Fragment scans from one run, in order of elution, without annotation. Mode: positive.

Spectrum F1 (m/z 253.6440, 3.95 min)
252.102 124
243.142 175
242.137 999
241.129 115
236.131 217
235.104 82
234.120 107
233.132 526
227.777 127
224.122 794
220.085 115
215.121 200
205.056 84
204.107 101
196.093 267
190.094 205
176.073 87
175.032 231
173.064 84
170.079 138
165.087 98
165.021 87
159.115 155
155.062 84
152.062 90
149.049 90
143.060 96
133.060 84
132.091 113
112.037 93
81.068 84

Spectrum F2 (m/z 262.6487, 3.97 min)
261.131 130
261.110 201
260.153 160
259.143 126
256.147 119
254.134 140
251.143 293
243.130 109
242.134 999
241.128 167
236.129 112
233.218 130
233.135 280
232.123 198
224.125 897
217.068 130
215.118 368
211.117 218
205.037 126
203.103 205
196.097 126
181.056 198
177.083 273
175.075 194
174.090 164
172.078 123
169.085 112
163.074 222
160.058 112
158.037 116
141.016 140
127.030 130
125.873 109
95.082 177
93.069 160
91.055 116

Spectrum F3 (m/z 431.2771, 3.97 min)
431.276 999
429.263 147
428.767 35
415.342 24
415.313 35
414.339 126
400.143 24
395.717 32
395.305 27
374.167 26
372.229 26
369.155 24
355.263 54
344.183 31
340.196 32
313.119 35
305.180 27
304.246 26
295.199 24
287.106 28
273.221 29
233.127 29
232.964 27
230.092 26
221.087 25
199.955 30
179.118 24
163.139 26
159.102 24
157.100 32
130.999 24
128.988 27
112.085 27
95.083 30
86.098 24

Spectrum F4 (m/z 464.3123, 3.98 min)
464.313 999
448.315 59
434.396 70
429.315 64
427.279 82
424.305 54
423.313 75
422.301 61
408.108 64
406.276 80
405.277 164
382.102 57
367.014 54
318.951 64
304.934 55
298.132 57
283.243 82
279.140 62
271.198 102
267.130 57
251.170 82
233.018 52
229.069 57
228.104 55
227.130 57
186.140 52
185.110 54
169.100 75
166.088 80
153.094 55
149.100 57
147.116 86
145.101 59
143.088 52
115.074 71
112.088 102

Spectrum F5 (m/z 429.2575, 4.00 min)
429.259 999
427.248 125
427.135 79
422.196 51
414.341 115
414.309 62
404.148 96
373.274 60
367.203 51
364.359 96
346.081 49
341.229 45
336.122 53
306.167 57
304.157 43
297.228 53
282.063 43
269.190 49
261.163 43
252.211 43
249.143 43
225.162 43
207.137 49
170.106 43
169.107 45
169.063 53
166.089 94
166.032 53
165.025 47
162.111 94
145.101 55
141.070 57
131.072 45
130.066 47
114.065 49
107.082 43

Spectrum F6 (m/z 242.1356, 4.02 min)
242.136 882
233.247 63
233.131 999
232.125 131
231.119 77
226.219 54
224.124 616
222.099 59
221.063 54
215.120 273
215.046 70
205.121 65
203.059 65
201.112 61
201.048 92
199.150 56
197.100 88
196.162 56
187.092 59
182.081 72
176.080 72
172.097 74
171.103 59
170.077 72
169.070 115
162.059 97
161.128 56
151.078 54
143.069 72
134.111 72
132.101 70
129.103 72
123.120 70
81.033 54

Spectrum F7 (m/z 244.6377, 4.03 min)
242.137 827
239.090 44
235.129 39
234.135 172
233.132 999
233.084 132
227.171 37
226.177 35
225.140 37
224.124 714
222.167 43
215.121 252
212.106 37
211.121 35
209.135 39
206.115 118
203.057 59
199.145 85
196.108 47
194.102 36
193.043 50
189.083 65
185.053 56
183.107 48
183.091 41
171.081 38
161.033 39
159.118 45
149.128 52
145.100 39
129.067 55
107.084 66
105.066 55

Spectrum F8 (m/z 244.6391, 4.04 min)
242.137 986
234.205 51
234.138 53
233.132 999
232.129 48
224.126 619
215.117 183
214.125 87
212.111 61
206.117 53
199.096 51
193.041 50
192.118 56
191.102 82
187.116 66
186.076 56
185.043 66
181.105 64
181.050 79
176.080 53
174.095 72
170.080 47
165.070 50
164.076 61
159.116 55
157.072 79
154.065 53
150.082 55
147.122 50
147.042 56
142.003 66
133.098 68
131.089 55
81.069 76

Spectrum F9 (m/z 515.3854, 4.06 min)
515.384 999
513.307 84
497.376 93
496.383 61
478.729 54
465.270 54
465.237 54
453.187 51
443.323 70
414.232 47
413.277 49
405.161 47
401.306 61
400.336 64
399.333 100
394.230 49
389.051 54
381.321 57
373.258 56
367.291 65
360.231 57
355.259 61
301.222 49
265.074 56
257.194 72
247.185 54
213.159 54
210.034 56
201.172 72
158.105 52
148.061 49
142.094 51
140.068 80
137.015 46
119.086 70
85.030 93

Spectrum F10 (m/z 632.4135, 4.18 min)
632.417 575
624.400 57
623.912 136
623.406 126
614.909 78
614.410 51
605.400 46
484.263 62
483.266 177
467.251 48
466.254 84
465.253 350
449.246 58
448.246 176
447.242 586
437.281 67
430.237 75
429.234 539
428.253 45
419.264 50
412.224 66
411.222 377
394.217 57
393.209 128
374.281 164
373.273 517
356.266 379
355.264 999
337.257 104
319.241 57
247.170 74
213.165 51
199.144 47
171.117 45
157.106 61
145.102 47

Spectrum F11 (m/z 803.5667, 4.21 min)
803.564 230
801.584 67
801.538 60
785.567 64
785.342 73
768.560 74
748.864 57
681.902 57
629.254 64
541.276 57
411.224 92
399.346 73
396.244 64
389.244 60
378.283 85
377.268 114
373.274 223
362.273 57
360.262 256
359.260 620
356.271 166
355.271 164
355.217 59
342.252 287
341.247 999
337.094 57
305.231 83
261.100 59
250.090 67
231.141 118
194.121 55
174.146 59
161.138 73
159.117 73
120.086 111
115.052 62

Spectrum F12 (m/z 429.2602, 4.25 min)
429.263 999
427.353 19
427.289 23
427.243 18
426.748 24
426.300 22
421.139 10
410.734 16
397.304 15
379.698 13
378.188 14
371.259 11
354.252 14
353.249 23
339.252 12
337.252 13
336.935 16
333.165 13
322.107 11
312.169 11
305.241 12
304.188 13
282.160 10
245.067 10
241.229 19
210.117 10
199.151 16
189.129 10
159.120 22
147.118 15
147.093 11
144.995 11
137.059 13
135.115 12
121.101 14
86.097 11

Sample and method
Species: Homo sapiens
Instrument: impact
Preparation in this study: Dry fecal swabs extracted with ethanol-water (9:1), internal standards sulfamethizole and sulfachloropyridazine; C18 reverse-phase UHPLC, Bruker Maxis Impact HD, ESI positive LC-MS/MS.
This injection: material: feces; method: C18 reverse phase, ESI positive, Maxis Impact HD; time: day 24; clinical group: healthy; extract: ethanol-water (9:1)
Title: Malawi Legume Study
